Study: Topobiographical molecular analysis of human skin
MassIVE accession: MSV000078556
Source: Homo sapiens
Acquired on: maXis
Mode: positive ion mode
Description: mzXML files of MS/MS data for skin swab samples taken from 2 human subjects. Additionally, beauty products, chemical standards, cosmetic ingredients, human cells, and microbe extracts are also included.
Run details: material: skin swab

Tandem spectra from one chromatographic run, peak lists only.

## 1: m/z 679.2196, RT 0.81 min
mz | norm. int.
:--- | :---
365.133 | 100
337.102 | 48
366.137 | 24
338.105 | 14
654.053 | 4
340.138 | 4
343.152 | 4
418.027 | 3
192.978 | 3
271.045 | 3

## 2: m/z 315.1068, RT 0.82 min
mz | norm. int.
:--- | :---
149.058 | 100
105.031 | 45
177.089 | 31
150.061 | 24
313.162 | 7
151.060 | 5
156.938 | 5
177.125 | 5
106.036 | 5
235.063 | 5

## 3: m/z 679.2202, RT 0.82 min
mz | norm. int.
:--- | :---
365.132 | 100
337.102 | 60
366.137 | 31
338.106 | 14
367.145 | 10
188.175 | 4
637.582 | 4
252.974 | 4
336.954 | 4
502.886 | 4

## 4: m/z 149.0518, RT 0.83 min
mz | norm. int.
:--- | :---
105.032 | 100
131.046 | 21
147.080 | 20
105.070 | 19
121.024 | 19
113.057 | 17

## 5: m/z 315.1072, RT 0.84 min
mz | norm. int.
:--- | :---
149.058 | 100
177.089 | 30
105.031 | 24
150.061 | 13
313.155 | 7
106.036 | 6
250.199 | 6
289.319 | 5
209.019 | 5
243.086 | 5

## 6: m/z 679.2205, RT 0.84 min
mz | norm. int.
:--- | :---
365.133 | 100
337.101 | 61
366.136 | 32
367.137 | 7
338.109 | 4
365.012 | 3
498.291 | 3
123.042 | 3
530.602 | 3
316.153 | 3

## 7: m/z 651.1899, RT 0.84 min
mz | norm. int.
:--- | :---
337.102 | 100
338.106 | 30
365.132 | 13
344.944 | 5
300.893 | 4
336.876 | 4
461.017 | 4
646.206 | 4
294.145 | 4
333.204 | 4

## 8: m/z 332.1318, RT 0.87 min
mz | norm. int.
:--- | :---
149.058 | 100
105.032 | 25
150.061 | 14
106.032 | 5
150.083 | 3

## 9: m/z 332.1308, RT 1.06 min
mz | norm. int.
:--- | :---
149.058 | 100
150.061 | 18
105.032 | 15
151.068 | 3
208.054 | 3
269.136 | 3
300.042 | 3

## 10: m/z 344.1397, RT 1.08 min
mz | norm. int.
:--- | :---
163.073 | 100
105.032 | 29
164.075 | 15
106.035 | 5
163.104 | 4

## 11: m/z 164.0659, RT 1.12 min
mz | norm. int.
:--- | :---
105.031 | 100
153.028 | 15
152.016 | 8
144.020 | 8
98.980 | 8
139.985 | 7
109.096 | 7
162.050 | 7
107.041 | 6
113.965 | 6

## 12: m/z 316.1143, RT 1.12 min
mz | norm. int.
:--- | :---
149.057 | 100
177.087 | 40
105.032 | 34
150.062 | 16
106.036 | 8
193.089 | 5
241.076 | 5
185.044 | 4
127.006 | 4
199.074 | 4

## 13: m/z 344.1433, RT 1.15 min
mz | norm. int.
:--- | :---
163.073 | 100
105.032 | 28
164.077 | 17
106.036 | 3

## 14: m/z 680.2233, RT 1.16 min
mz | norm. int.
:--- | :---
365.133 | 100
337.103 | 46
366.137 | 25
338.107 | 11
367.142 | 5
339.107 | 4
105.031 | 4
227.043 | 3
335.181 | 3
489.037 | 3

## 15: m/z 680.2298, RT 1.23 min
mz | norm. int.
:--- | :---
365.134 | 100
337.103 | 65
366.135 | 28
338.106 | 13
367.137 | 11
339.107 | 6
337.010 | 3

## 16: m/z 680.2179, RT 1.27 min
mz | norm. int.
:--- | :---
365.132 | 100
337.103 | 71
338.105 | 31
366.138 | 18
367.140 | 10
368.134 | 5
150.983 | 4
520.170 | 4
339.111 | 4
364.082 | 4

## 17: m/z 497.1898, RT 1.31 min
mz | norm. int.
:--- | :---
337.102 | 100
338.106 | 21
366.134 | 12
365.130 | 7
339.113 | 6
167.070 | 5
481.294 | 5
145.098 | 4
335.177 | 4
362.014 | 4

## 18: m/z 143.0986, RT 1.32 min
mz | norm. int.
:--- | :---
125.094 | 100
107.083 | 42
97.098 | 16
141.108 | 10
118.047 | 8
97.972 | 7
97.063 | 7
91.030 | 6
127.044 | 6
99.039 | 6

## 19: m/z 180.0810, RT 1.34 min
mz | norm. int.
:--- | :---
143.105 | 100
125.095 | 63
165.083 | 50
97.967 | 42
159.967 | 42
178.055 | 36
105.035 | 30
164.083 | 29
100.033 | 28
135.943 | 27

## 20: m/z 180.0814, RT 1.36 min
mz | norm. int.
:--- | :---
143.106 | 100
171.085 | 90
125.095 | 48
141.956 | 44
139.972 | 39
144.102 | 35
133.102 | 34
172.089 | 34
145.930 | 31
178.026 | 30

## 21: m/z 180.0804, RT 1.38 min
mz | norm. int.
:--- | :---
171.081 | 100
143.103 | 85
129.037 | 77
165.085 | 75
178.094 | 56
97.965 | 39
159.967 | 39
163.071 | 38
163.940 | 38
172.089 | 36

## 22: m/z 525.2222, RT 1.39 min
mz | norm. int.
:--- | :---
365.132 | 100
366.137 | 28
337.105 | 19
367.138 | 7
143.112 | 6
348.042 | 6
508.004 | 5
172.974 | 5
281.250 | 5
302.060 | 5

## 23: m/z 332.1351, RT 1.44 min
mz | norm. int.
:--- | :---
149.057 | 100
105.033 | 16
150.063 | 16
250.086 | 5
179.035 | 5
311.051 | 5
193.996 | 4
243.074 | 4
313.060 | 4
307.095 | 4

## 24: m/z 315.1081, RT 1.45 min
mz | norm. int.
:--- | :---
149.057 | 100
105.031 | 30
150.062 | 17
177.088 | 10
313.157 | 9
143.107 | 4
248.905 | 4
292.027 | 4
106.036 | 3
158.038 | 3

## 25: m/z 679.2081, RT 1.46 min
mz | norm. int.
:--- | :---
365.133 | 100
337.103 | 49
366.138 | 25
338.104 | 18
367.135 | 5
413.276 | 4
459.013 | 4
271.968 | 4
363.885 | 4
399.112 | 4

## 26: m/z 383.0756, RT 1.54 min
mz | norm. int.
:--- | :---
381.261 | 100
381.138 | 79
225.106 | 71
191.066 | 45
327.084 | 38
110.016 | 36
184.069 | 36
207.032 | 36
271.090 | 36
381.097 | 36

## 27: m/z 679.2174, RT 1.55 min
mz | norm. int.
:--- | :---
365.134 | 100
337.102 | 59
366.138 | 30
338.104 | 16
367.137 | 8
383.096 | 7
226.085 | 4
456.991 | 4
623.191 | 4
213.983 | 4

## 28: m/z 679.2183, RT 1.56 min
mz | norm. int.
:--- | :---
365.133 | 100
337.102 | 52
366.136 | 30
338.106 | 18
367.168 | 7
368.137 | 5
625.282 | 4
244.036 | 4
339.104 | 4
384.086 | 4

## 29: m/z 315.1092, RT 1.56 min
mz | norm. int.
:--- | :---
149.057 | 100
105.032 | 40
177.089 | 13
313.161 | 7
289.268 | 5
136.934 | 5
297.026 | 5
178.087 | 4
179.919 | 4
283.180 | 4

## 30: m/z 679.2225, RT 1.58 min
mz | norm. int.
:--- | :---
365.133 | 100
337.103 | 52
366.137 | 18
338.107 | 10
367.139 | 5
365.184 | 4
383.094 | 4
